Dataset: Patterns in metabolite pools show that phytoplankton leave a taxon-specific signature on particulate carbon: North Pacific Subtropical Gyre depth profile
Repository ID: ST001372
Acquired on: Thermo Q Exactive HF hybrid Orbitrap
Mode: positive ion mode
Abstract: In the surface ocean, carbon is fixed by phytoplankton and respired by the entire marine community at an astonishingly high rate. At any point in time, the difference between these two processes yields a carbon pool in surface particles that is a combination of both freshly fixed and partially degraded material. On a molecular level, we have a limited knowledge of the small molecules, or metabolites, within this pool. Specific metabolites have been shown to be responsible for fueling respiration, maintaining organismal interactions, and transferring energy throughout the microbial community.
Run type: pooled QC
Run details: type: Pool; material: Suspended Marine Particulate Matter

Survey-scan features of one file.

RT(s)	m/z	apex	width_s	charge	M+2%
838	156.991	5.4e4	69	-	-
847	368.425	1.3e5	6	1	-
850	776.233	5.9e4	2	1	46
851	453.421	1.8e5	3	1	-
852	434.405	7.7e4	3	-	-
858	536.166	9.5e4	3	1	23
866	537.536	6.3e5	5	1	7
867	559.518	8.8e4	7	1	-
867	582.594	6.7e4	5	1	-
867	543.544	9.9e4	5	1	-
877	111.021	1.9e5	16	-	-
877	216.095	4.6e4	9	-	-
877	169.141	7.9e4	56	-	-
878	100.113	4.5e5	626	-	-
878	216.096	5.5e4	9	-	-
878	215.090	9.2e4	159	-	-
881	92.037	9.3e4	368	-	-
887	95.061	8.2e4	434	-	-
887	610.185	6.9e4	3	1	32
888	565.567	6.3e5	6	1	-
888	587.549	9.8e4	7	1	7
889	571.575	1.0e5	5	1	-
889	610.625	6.2e4	7	1	-
891	111.021	1.6e5	8	-	-
895	663.454	3.1e5	3	1	10
895	708.512	1.4e5	3	1	12
895	680.481	1.4e5	3	1	10
900	111.021	1.4e5	2	-	-
901	111.021	1.4e5	13	-	-
908	593.599	1.4e5	7	1	8
914	111.021	1.4e5	10	-	-
931	111.021	1.1e5	2	-	-
934	111.021	1.1e5	5	-	-
944	111.021	1.0e5	6	-	-
974	111.021	8.9e4	19	-	-
1012	131.035	4.5e4	10	-	-
1013	102.128	6.5e4	195	-	-
1014	247.167	6.3e4	245	-	-
1016	182.033	7.0e4	311	-	-
1028	123.092	7.5e4	205	-	-
